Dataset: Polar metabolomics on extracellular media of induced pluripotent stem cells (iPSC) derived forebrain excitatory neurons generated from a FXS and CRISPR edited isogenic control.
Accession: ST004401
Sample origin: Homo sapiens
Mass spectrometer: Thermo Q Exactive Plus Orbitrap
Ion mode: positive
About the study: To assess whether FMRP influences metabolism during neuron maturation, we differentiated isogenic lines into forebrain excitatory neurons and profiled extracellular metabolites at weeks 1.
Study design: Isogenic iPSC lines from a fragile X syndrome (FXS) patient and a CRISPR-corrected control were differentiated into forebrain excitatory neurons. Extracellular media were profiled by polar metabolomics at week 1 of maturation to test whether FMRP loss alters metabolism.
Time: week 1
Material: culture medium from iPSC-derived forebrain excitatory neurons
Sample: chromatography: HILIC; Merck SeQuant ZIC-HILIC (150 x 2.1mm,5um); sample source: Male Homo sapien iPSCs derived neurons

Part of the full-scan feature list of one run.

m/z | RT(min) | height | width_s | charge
185.092 | 7.44 | 3.6e4 | 17 | -
122.097 | 7.47 | 1.1e5 | 68 | -
120.091 | 7.47 | 9.3e4 | 46 | -
154.053 | 7.47 | 7.8e4 | 16 | -
166.123 | 7.47 | 5.1e4 | 38 | -
131.082 | 7.47 | 5.1e4 | 46 | -
137.059 | 7.47 | 3.8e4 | 36 | -
193.109 | 7.47 | 3.4e4 | 20 | -
73.077 | 7.49 | 4.6e5 | 46 | -
144.102 | 7.49 | 2.5e5 | 45 | -
172.060 | 7.49 | 8.4e4 | 14 | -
182.056 | 7.49 | 8.2e4 | 12 | -
234.185 | 7.49 | 7.8e4 | 40 | -
139.098 | 7.49 | 5.5e4 | 25 | -
118.099 | 7.49 | 4.8e4 | 19 | -
182.165 | 7.49 | 3.8e4 | 10 | -
161.096 | 7.52 | 1.2e5 | 25 | -
203.103 | 7.52 | 1.0e5 | 19 | -
195.113 | 7.52 | 5.6e4 | 19 | -
100.051 | 7.52 | 5.1e4 | 27 | -
173.916 | 7.52 | 4.6e4 | 19 | -
254.175 | 7.52 | 4.1e4 | 27 | -
224.134 | 7.52 | 3.6e4 | 23 | -
174.957 | 7.52 | 3.6e4 | 17 | -
226.122 | 7.52 | 3.6e4 | 7 | -
319.093 | 7.54 | 1.6e5 | 10 | -
118.082 | 7.54 | 1.4e5 | 25 | -
182.033 | 7.54 | 1.0e5 | 25 | -
240.142 | 7.54 | 9.0e4 | 27 | -
259.190 | 7.54 | 5.9e4 | 45 | -
108.056 | 7.54 | 4.6e4 | 13 | -
152.107 | 7.54 | 3.9e4 | 22 | -
297.111 | 7.56 | 5.2e5 | 12 | 1
181.061 | 7.56 | 3.8e5 | 10 | -
124.087 | 7.56 | 3.4e5 | 56 | -
158.097 | 7.56 | 2.1e5 | 38 | -
122.072 | 7.56 | 1.6e5 | 39 | -
207.107 | 7.56 | 1.6e5 | 40 | -
169.074 | 7.56 | 1.3e5 | 10 | -
365.207 | 7.56 | 1.0e5 | 78 | -
338.082 | 7.56 | 7.0e4 | 6 | -
341.075 | 7.56 | 6.8e4 | 7 | -
172.169 | 7.56 | 5.3e4 | 23 | -
166.046 | 7.56 | 3.8e4 | 23 | -
110.097 | 7.56 | 3.3e4 | 30 | -
227.139 | 7.56 | 2.7e4 | 13 | -
212.105 | 7.59 | 1.5e5 | 19 | -
316.100 | 7.59 | 1.2e5 | 12 | -
230.102 | 7.59 | 9.9e4 | 13 | -
260.124 | 7.59 | 8.1e4 | 14 | -
184.030 | 7.59 | 6.0e4 | 16 | -
402.148 | 7.59 | 5.3e4 | 13 | -
166.061 | 7.59 | 4.7e4 | 7 | -
144.081 | 7.59 | 3.3e4 | 13 | -
380.166 | 7.61 | 5.1e5 | 13 | 1
189.123 | 7.61 | 4.7e5 | 23 | 1
248.113 | 7.61 | 2.2e5 | 10 | -
80.948 | 7.61 | 1.7e5 | 26 | -
258.097 | 7.61 | 1.2e5 | 13 | -
180.087 | 7.61 | 1.1e5 | 19 | -
196.097 | 7.61 | 9.6e4 | 23 | -
270.148 | 7.61 | 2.7e4 | 12 | -
158.981 | 7.64 | 1.1e5 | 22 | -
200.008 | 7.64 | 6.9e4 | 20 | -
170.117 | 7.64 | 6.0e4 | 48 | -
179.041 | 7.64 | 5.4e4 | 13 | -
196.007 | 7.64 | 4.4e4 | 14 | -
226.108 | 7.64 | 3.3e4 | 26 | -
233.872 | 7.64 | 3.2e4 | 13 | -
214.107 | 7.64 | 3.1e4 | 10 | -
342.118 | 7.64 | 2.9e4 | 16 | -
211.996 | 7.64 | 2.7e4 | 7 | -
198.011 | 7.66 | 2.4e5 | 20 | -
213.094 | 7.66 | 1.3e5 | 40 | -
499.057 | 7.66 | 7.2e4 | 14 | -
129.074 | 7.66 | 6.5e4 | 35 | -
177.044 | 7.66 | 4.8e4 | 10 | -
362.156 | 7.66 | 4.3e4 | 7 | -
152.983 | 7.66 | 4.3e4 | 19 | -
192.087 | 7.66 | 3.3e4 | 7 | -
156.984 | 7.69 | 3.4e5 | 22 | -
715.064 | 7.69 | 1.0e5 | 10 | -
713.067 | 7.69 | 9.6e4 | 13 | -
446.054 | 7.69 | 7.7e4 | 17 | -
444.057 | 7.69 | 7.6e4 | 10 | -
340.047 | 7.69 | 7.4e4 | 12 | -
147.065 | 7.69 | 7.4e4 | 10 | -
711.069 | 7.69 | 7.2e4 | 12 | -
115.958 | 7.69 | 5.9e4 | 19 | -
497.060 | 7.69 | 5.7e4 | 13 | -
501.054 | 7.69 | 5.4e4 | 12 | -
285.047 | 7.69 | 5.4e4 | 12 | -
194.010 | 7.69 | 5.1e4 | 16 | -
717.061 | 7.69 | 5.1e4 | 12 | -
336.053 | 7.69 | 4.8e4 | 9 | -
448.051 | 7.69 | 4.3e4 | 12 | -
214.943 | 7.69 | 4.2e4 | 20 | -
198.965 | 7.69 | 3.9e4 | 19 | -
237.164 | 7.69 | 3.2e4 | 10 | -
150.027 | 7.69 | 2.7e4 | 13 | -
183.087 | 7.71 | 1.0e5 | 10 | -
383.217 | 7.71 | 1.0e5 | 68 | -
338.050 | 7.71 | 9.5e4 | 13 | -
165.076 | 7.71 | 8.9e4 | 10 | -
216.087 | 7.71 | 8.2e4 | 13 | -
240.086 | 7.71 | 7.9e4 | 19 | -
129.055 | 7.71 | 7.6e4 | 17 | -
212.081 | 7.71 | 7.0e4 | 20 | -
111.044 | 7.71 | 6.5e4 | 17 | -
353.207 | 7.71 | 5.0e4 | 29 | -
174.995 | 7.71 | 4.5e4 | 17 | -
709.073 | 7.71 | 4.3e4 | 12 | -
83.050 | 7.71 | 3.7e4 | 16 | -
342.044 | 7.71 | 3.6e4 | 9 | -
177.139 | 7.71 | 3.0e4 | 10 | -
162.076 | 7.73 | 4.6e5 | 14 | -
141.007 | 7.73 | 7.0e4 | 27 | -
186.076 | 7.73 | 6.6e4 | 12 | -
188.092 | 7.73 | 5.0e4 | 43 | -
180.138 | 7.73 | 3.9e4 | 14 | -
257.149 | 7.73 | 3.8e4 | 10 | -
144.113 | 7.73 | 3.5e4 | 10 | -
246.097 | 7.76 | 2.6e5 | 12 | -
234.097 | 7.76 | 2.6e5 | 10 | -
118.082 | 7.76 | 1.2e5 | 33 | -
284.134 | 7.76 | 1.1e5 | 20 | -
159.092 | 7.76 | 4.5e4 | 6 | -
112.051 | 7.78 | 7.9e4 | 92 | -
212.128 | 7.78 | 7.3e4 | 50 | -
313.176 | 7.78 | 7.2e4 | 65 | -
134.081 | 7.78 | 6.8e4 | 20 | -
326.082 | 7.81 | 2.6e5 | 10 | -
347.094 | 7.81 | 2.1e5 | 13 | -
174.087 | 7.81 | 8.7e4 | 19 | -
284.197 | 7.81 | 5.0e4 | 13 | -
149.071 | 7.81 | 3.8e4 | 14 | -
386.092 | 7.81 | 3.4e4 | 12 | -
169.142 | 7.81 | 3.1e4 | 10 | -
274.090 | 7.83 | 4.6e5 | 10 | 1
247.140 | 7.83 | 2.0e5 | 12 | -
186.160 | 7.83 | 7.3e4 | 61 | -
515.189 | 7.83 | 7.3e4 | 9 | -
212.111 | 7.83 | 5.3e4 | 20 | -
107.061 | 7.85 | 2.9e5 | 39 | -
320.074 | 7.85 | 1.3e5 | 12 | -
213.123 | 7.85 | 1.0e5 | 39 | -
185.129 | 7.85 | 7.4e4 | 29 | -
279.093 | 7.85 | 5.1e4 | 36 | -
283.075 | 7.88 | 1.5e5 | 17 | -
198.043 | 7.88 | 1.3e5 | 14 | -
424.115 | 7.88 | 1.2e5 | 19 | -
423.146 | 7.88 | 6.2e4 | 7 | -
163.133 | 7.88 | 5.7e4 | 30 | -
134.118 | 7.88 | 5.6e4 | 10 | -
120.060 | 7.90 | 4.9e5 | 11 | -
440.093 | 7.90 | 1.3e5 | 12 | -
120.077 | 7.90 | 1.2e5 | 14 | -
74.058 | 7.90 | 1.1e5 | 10 | -
236.082 | 7.90 | 1.0e5 | 9 | -
169.076 | 7.90 | 6.4e4 | 20 | -
559.139 | 7.90 | 5.8e4 | 10 | -
217.062 | 7.93 | 4.7e5 | 13 | -
365.105 | 7.93 | 4.7e5 | 22 | 1
195.080 | 7.93 | 3.9e5 | 10 | -
190.107 | 7.93 | 2.7e5 | 71 | -
305.070 | 7.93 | 1.5e5 | 20 | -
402.133 | 7.93 | 1.4e5 | 14 | 1
274.071 | 7.93 | 1.1e5 | 17 | -
261.121 | 7.93 | 1.0e5 | 20 | -
124.041 | 7.93 | 9.9e4 | 20 | -
537.156 | 7.93 | 8.3e4 | 10 | -
170.129 | 7.93 | 7.7e4 | 24 | -
472.179 | 7.93 | 6.9e4 | 16 | -
470.143 | 7.93 | 6.9e4 | 24 | -
197.129 | 7.93 | 5.4e4 | 45 | -
258.094 | 7.93 | 4.3e4 | 9 | -
156.042 | 7.95 | 3.7e5 | 37 | -
190.051 | 7.95 | 3.6e5 | 13 | -
124.079 | 7.95 | 3.4e5 | 14 | -
222.116 | 7.95 | 2.9e5 | 16 | -
299.052 | 7.95 | 2.3e5 | 19 | -
142.048 | 7.95 | 2.0e5 | 13 | -
375.117 | 7.95 | 2.0e5 | 16 | -
251.054 | 7.95 | 1.9e5 | 19 | -
214.012 | 7.95 | 1.9e5 | 11 | -
316.100 | 7.95 | 1.6e5 | 10 | -
414.101 | 7.95 | 1.4e5 | 13 | -
204.066 | 7.95 | 1.4e5 | 19 | -
279.170 | 7.95 | 1.4e5 | 19 | -
198.080 | 7.95 | 1.3e5 | 29 | -
277.062 | 7.95 | 1.2e5 | 26 | -
223.075 | 7.95 | 1.1e5 | 16 | -
169.072 | 7.95 | 1.0e5 | 10 | -
206.025 | 7.95 | 9.8e4 | 40 | -
216.008 | 7.95 | 9.0e4 | 14 | -
330.097 | 7.95 | 8.4e4 | 14 | -
275.103 | 7.95 | 7.7e4 | 26 | -
165.139 | 7.95 | 7.4e4 | 29 | -
85.029 | 7.95 | 7.2e4 | 30 | -
272.999 | 7.95 | 6.9e4 | 11 | -
